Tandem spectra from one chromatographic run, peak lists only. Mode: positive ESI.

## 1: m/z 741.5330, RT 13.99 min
peak_mz = 125.130, 176.148, 186.125, 347.231, 398.779, 400.697, 447.284, 475.307, 603.370, 657.366, 696.496, 701.427, 724.534, 737.517
abundance = 49, 44, 78, 51, 56, 62, 44, 56, 49, 100, 78, 73, 56, 55

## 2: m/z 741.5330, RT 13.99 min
peak_mz = 186.121, 252.204, 266.989, 302.217, 305.234, 419.233, 441.324, 514.866, 525.333, 569.448, 569.523, 653.620, 695.517, 705.615
abundance = 41, 100, 39, 50, 96, 67, 63, 74, 41, 52, 43, 87, 43, 54

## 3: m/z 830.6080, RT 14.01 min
peak_mz = 74.092, 115.082, 251.081, 283.205, 355.061, 355.076, 395.361, 401.311, 549.533, 561.412, 770.678, 792.681, 815.220, 830.597
abundance = 11, 16, 11, 28, 16, 32, 11, 16, 12, 12, 12, 16, 12, 100

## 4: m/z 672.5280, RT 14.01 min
peak_mz = 109.103, 117.964, 177.111, 227.134, 255.158, 285.242, 368.301, 399.296, 483.383, 484.377, 518.257, 572.483, 637.166, 672.531
abundance = 41, 57, 100, 30, 37, 30, 36, 89, 31, 40, 94, 69, 40, 49

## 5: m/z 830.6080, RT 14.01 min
peak_mz = 107.089, 181.103, 221.081, 223.092, 281.060, 285.185, 355.068, 577.525, 642.509, 644.340, 674.466, 734.556, 751.625, 830.617
abundance = 3, 2, 4, 3, 3, 3, 4, 3, 2, 5, 3, 3, 2, 100

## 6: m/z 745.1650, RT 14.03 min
peak_mz = 135.105, 151.145, 429.275, 435.333, 467.305, 485.861, 497.363, 547.346, 573.548, 583.885, 604.374, 667.671, 700.407, 703.606
abundance = 22, 21, 25, 21, 40, 25, 25, 100, 49, 26, 27, 27, 22, 22

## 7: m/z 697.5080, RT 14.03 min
peak_mz = 123.123, 227.209, 234.181, 247.203, 331.228, 417.365, 476.412, 488.386, 510.423, 512.318, 529.365, 539.299, 569.461, 624.374
abundance = 84, 59, 45, 61, 64, 95, 52, 82, 68, 66, 64, 48, 64, 100

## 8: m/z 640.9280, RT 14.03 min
peak_mz = 89.059, 115.079, 170.129, 423.264, 428.330, 442.278, 499.285, 582.496, 592.369, 597.399, 601.280, 606.428, 609.057, 627.303
abundance = 38, 100, 76, 82, 39, 32, 35, 36, 30, 76, 33, 49, 33, 33

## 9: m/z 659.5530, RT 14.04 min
peak_mz = 109.102, 177.109, 270.132, 389.248, 460.300, 604.321, 641.553, 642.482, 649.022, 659.558
abundance = 14, 14, 15, 15, 32, 15, 18, 18, 25, 100

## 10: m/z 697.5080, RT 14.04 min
peak_mz = 125.130, 221.151, 245.196, 296.294, 371.343, 379.227, 403.400, 578.357, 583.399, 645.625, 653.096, 662.503, 662.605, 667.568
abundance = 49, 100, 49, 64, 51, 77, 49, 51, 54, 79, 56, 62, 56, 51

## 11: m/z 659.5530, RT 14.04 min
peak_mz = 59.047, 186.127, 211.062, 293.243, 348.149, 459.284, 468.407, 492.260, 496.393, 597.472, 612.557, 615.532, 619.541, 641.609
abundance = 46, 48, 46, 63, 79, 46, 46, 73, 54, 58, 50, 52, 100, 54

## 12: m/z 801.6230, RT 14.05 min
peak_mz = 211.084, 263.072, 291.740, 349.751, 385.221, 400.388, 454.324, 554.420, 614.869, 642.466, 685.650, 740.621, 784.645, 801.630
abundance = 17, 26, 32, 20, 20, 28, 19, 21, 31, 17, 44, 18, 23, 100

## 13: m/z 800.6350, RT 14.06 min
peak_mz = 151.078, 197.112, 251.149, 284.182, 292.230, 337.272, 367.334, 511.380, 514.280, 603.469, 637.497, 710.125, 766.583, 800.633
abundance = 5, 7, 7, 6, 8, 5, 9, 6, 7, 5, 5, 13, 5, 100

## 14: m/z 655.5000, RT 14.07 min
peak_mz = 132.082, 136.082, 150.134, 163.072, 259.081, 274.169, 325.298, 328.225, 354.270, 402.989, 505.191, 544.287, 563.384, 592.505
abundance = 49, 91, 42, 69, 44, 44, 40, 42, 53, 42, 47, 51, 44, 100

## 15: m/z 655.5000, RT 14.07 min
peak_mz = 79.058, 135.102, 146.091, 253.196, 299.156, 353.238, 373.109, 435.264, 467.416, 495.802, 588.416, 595.507, 619.505, 646.631
abundance = 34, 64, 43, 51, 41, 36, 100, 47, 55, 51, 53, 38, 45, 49

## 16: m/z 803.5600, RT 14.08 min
peak_mz = 111.010, 189.056, 373.214, 377.342, 457.308, 520.106, 521.305, 533.413, 646.521, 660.366, 698.535, 762.987, 800.649, 803.557
abundance = 2, 2, 2, 2, 2, 2, 3, 5, 2, 2, 2, 2, 2, 100

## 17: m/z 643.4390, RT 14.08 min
peak_mz = 79.055, 133.087, 177.113, 204.191, 221.141, 238.188, 313.168, 375.291, 459.279, 516.100, 519.953, 608.513, 625.558
abundance = 25, 69, 35, 25, 100, 36, 26, 25, 64, 40, 28, 25, 25

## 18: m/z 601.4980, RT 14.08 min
peak_mz = 89.062, 207.062, 265.162, 283.266, 283.282, 311.287, 329.265, 362.350, 396.226, 453.341, 541.508, 547.482, 567.372, 583.530
abundance = 57, 32, 35, 100, 44, 33, 32, 38, 38, 37, 35, 38, 40, 41

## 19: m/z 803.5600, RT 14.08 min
peak_mz = 133.090, 159.101, 169.153, 215.147, 314.194, 407.309, 531.330, 573.898, 590.880, 611.379, 721.644, 738.754, 740.719, 803.568
abundance = 1, 1, 1, 1, 1, 2, 2, 1, 1, 1, 1, 1, 2, 100

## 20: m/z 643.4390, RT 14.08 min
peak_mz = 123.076, 167.116, 173.032, 175.129, 177.169, 209.152, 233.189, 251.136, 348.333, 415.257, 426.332, 459.283, 529.498, 538.970
abundance = 49, 47, 65, 44, 47, 51, 47, 72, 44, 56, 63, 100, 88, 47

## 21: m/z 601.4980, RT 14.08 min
peak_mz = 109.098, 121.088, 221.062, 222.149, 257.198, 263.244, 293.213, 309.219, 315.111, 319.331, 339.310, 393.311, 415.361, 583.499
abundance = 40, 43, 62, 68, 43, 100, 40, 45, 40, 40, 87, 72, 43, 43

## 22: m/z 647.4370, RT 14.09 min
peak_mz = 123.122, 173.125, 227.196, 255.224, 255.242, 314.201, 333.216, 381.252, 454.298, 562.396, 603.267, 604.526, 619.399, 629.360
abundance = 67, 100, 61, 72, 64, 81, 56, 92, 58, 67, 64, 61, 67, 67

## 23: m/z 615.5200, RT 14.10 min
peak_mz = 123.078, 178.111, 193.088, 348.283, 363.328, 403.380, 459.309, 495.894, 544.065, 545.454, 557.448, 557.499, 579.547, 615.527
abundance = 6, 7, 6, 8, 6, 20, 8, 11, 7, 6, 6, 9, 6, 100

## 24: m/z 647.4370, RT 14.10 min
peak_mz = 117.088, 171.110, 224.977, 227.200, 325.224, 351.000, 410.257, 415.330, 503.384, 565.144, 577.088, 591.371, 624.409, 630.563
abundance = 64, 74, 59, 85, 77, 67, 54, 85, 62, 87, 62, 62, 90, 100

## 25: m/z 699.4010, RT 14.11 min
peak_mz = 215.090, 233.170, 237.225, 345.313, 417.221, 422.301, 427.402, 498.561, 559.490, 585.180, 653.680, 655.460, 658.485, 665.944
abundance = 53, 61, 55, 55, 87, 53, 63, 66, 79, 66, 100, 76, 55, 61

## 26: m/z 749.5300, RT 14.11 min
peak_mz = 233.173, 409.285, 452.153, 465.370, 468.299, 477.437, 531.428, 562.378, 617.565, 692.574, 703.505, 714.436, 736.487, 737.506
abundance = 54, 51, 54, 51, 54, 73, 51, 100, 54, 59, 54, 57, 84, 54

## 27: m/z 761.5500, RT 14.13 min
peak_mz = 169.088, 327.178, 399.298, 458.375, 589.483, 638.942, 643.422, 657.605, 695.548, 698.581, 701.610, 743.684, 745.536, 761.559
abundance = 6, 6, 7, 6, 6, 5, 6, 6, 5, 8, 13, 16, 19, 100

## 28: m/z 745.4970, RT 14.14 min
peak_mz = 284.307, 429.301, 437.776, 440.248, 471.351, 547.430, 604.483, 627.572, 638.283, 686.565, 705.532, 717.484, 727.478, 733.368
abundance = 47, 49, 100, 49, 45, 38, 45, 38, 60, 74, 45, 45, 45, 45

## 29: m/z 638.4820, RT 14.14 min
peak_mz = 147.130, 177.174, 180.071, 291.201, 311.261, 365.237, 366.219, 366.248, 381.327, 462.342, 468.418, 579.490, 593.502, 621.476
abundance = 8, 5, 5, 11, 5, 100, 8, 4, 5, 4, 4, 4, 7, 34

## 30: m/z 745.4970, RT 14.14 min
peak_mz = 117.092, 166.085, 229.150, 265.192, 467.398, 491.418, 505.300, 611.033, 684.468, 684.594, 702.566, 716.796, 717.483, 745.493
abundance = 13, 6, 13, 6, 6, 8, 7, 7, 7, 11, 7, 10, 7, 100

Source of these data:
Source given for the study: cover crops
Preparation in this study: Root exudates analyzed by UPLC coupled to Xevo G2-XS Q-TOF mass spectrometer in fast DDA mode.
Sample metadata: material: root exudate
Data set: CoverCrop RootExudates LCMS/MS DDA
Keywords: cover crops
